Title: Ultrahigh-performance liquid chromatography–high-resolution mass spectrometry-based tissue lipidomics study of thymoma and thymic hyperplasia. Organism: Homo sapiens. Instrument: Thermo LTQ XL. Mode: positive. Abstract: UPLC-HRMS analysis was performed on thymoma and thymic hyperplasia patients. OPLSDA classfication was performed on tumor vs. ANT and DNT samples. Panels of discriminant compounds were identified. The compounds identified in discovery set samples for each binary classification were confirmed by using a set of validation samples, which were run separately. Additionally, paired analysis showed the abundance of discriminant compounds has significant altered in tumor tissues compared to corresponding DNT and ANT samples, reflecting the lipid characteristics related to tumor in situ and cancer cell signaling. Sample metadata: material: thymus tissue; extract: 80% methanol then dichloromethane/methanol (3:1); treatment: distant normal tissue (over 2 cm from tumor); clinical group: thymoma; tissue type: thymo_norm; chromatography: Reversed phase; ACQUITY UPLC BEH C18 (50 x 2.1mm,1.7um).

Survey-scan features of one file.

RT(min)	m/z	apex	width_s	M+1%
8.73	174.691	2.1e4	9	-
8.73	786.349	2.1e4	18	147
8.73	787.843	1.7e4	11	-
8.73	760.702	1.5e4	8	-
8.73	787.281	1.3e4	4	-
8.73	786.053	1.2e4	10	224
8.73	786.038	1.1e4	12	203
8.73	786.024	1.1e4	7	-
8.73	283.548	1.1e4	13	-
8.73	790.179	1.0e4	5	-
8.75	790.610	9.3e4	18	18
8.75	196.653	7.3e4	22	14
8.75	200.114	4.8e4	28	-
8.75	196.903	3.5e4	19	-
8.75	760.664	2.7e4	11	-
8.75	196.778	2.7e4	14	-
8.75	787.752	2.5e4	6	64
8.75	786.948	2.2e4	9	123
8.75	786.891	2.1e4	14	-
8.75	786.225	2.1e4	14	-
8.75	787.469	2.0e4	9	-
8.75	193.360	1.8e4	17	-
8.75	198.161	1.7e4	25	-
8.75	618.433	1.6e4	12	-
8.75	198.323	1.6e4	18	-
8.75	412.777	1.5e4	5	-
8.75	903.571	1.4e4	18	-
8.75	788.741	1.4e4	13	-
8.75	294.577	1.2e4	18	-
8.75	789.495	1.1e4	7	-
8.76	842.579	7.0e4	13	-
8.76	789.627	6.1e4	20	32
8.76	786.263	2.5e4	6	-
8.76	786.248	2.5e4	11	-
8.76	786.990	2.4e4	5	-
8.76	786.308	2.2e4	15	123
8.76	786.834	1.9e4	13	-
8.76	174.802	1.8e4	12	-
8.76	786.146	1.5e4	6	-
8.76	793.049	1.4e4	11	-
8.76	780.237	1.3e4	12	-
8.76	854.574	1.2e4	9	-
8.76	805.574	1.2e4	16	-
8.76	171.800	1.1e4	7	-
8.77	786.692	7.9e4	14	54
8.77	786.504	6.7e4	15	-
8.77	785.597	4.4e4	5	-
8.77	824.554	3.1e4	24	-
8.77	138.055	2.6e4	10	-
8.77	786.873	2.5e4	10	69
8.77	786.901	2.3e4	11	59
8.77	786.207	1.8e4	10	-
8.77	762.559	1.6e4	8	-
8.77	786.166	1.4e4	9	-
8.77	786.177	1.4e4	11	-
8.77	199.619	1.0e4	15	-
8.79	786.495	8.3e4	14	-
8.79	786.513	7.6e4	21	57
8.79	902.568	2.7e4	12	-
8.79	786.926	2.6e4	6	-
8.79	760.504	2.5e4	15	62
8.79	786.321	2.4e4	13	94
8.79	787.789	2.1e4	8	-
8.79	810.689	1.9e4	10	-
8.79	787.012	1.7e4	12	-
8.80	760.520	3.7e4	14	-
8.80	743.546	1.7e4	5	-
8.80	822.635	1.5e4	14	-
8.80	787.845	1.3e4	4	-
8.80	786.183	1.3e4	9	-
8.80	787.045	1.1e4	6	103
8.82	786.701	7.8e4	17	51
8.82	810.627	7.5e4	10	-
8.82	786.741	5.8e4	14	52
8.82	786.731	5.6e4	19	54
8.82	786.761	5.4e4	17	57
8.82	786.445	4.8e4	17	-
8.82	786.286	2.2e4	9	54
8.82	786.855	2.2e4	8	-
8.82	786.912	1.8e4	13	-
8.82	786.238	1.4e4	9	-
8.83	764.559	5.0e4	13	53
8.83	787.486	3.5e4	13	-
8.83	787.515	3.1e4	17	-
8.83	787.477	2.1e4	14	-
8.83	760.708	2.0e4	13	-
8.83	798.091	1.6e4	14	-
8.83	810.482	1.3e4	7	-
8.83	238.144	1.2e4	43	-
8.83	788.035	1.1e4	9	-
8.83	760.452	1.1e4	6	-
8.83	856.591	1.0e4	6	-
8.85	786.659	9.6e4	9	49
8.85	810.643	7.4e4	16	52
8.85	810.569	7.1e4	13	42
8.85	813.599	4.6e4	9	-
8.85	200.116	4.1e4	6	-
8.85	761.562	4.0e4	11	-
8.85	750.593	3.9e4	11	-
8.85	540.534	2.5e4	11	-
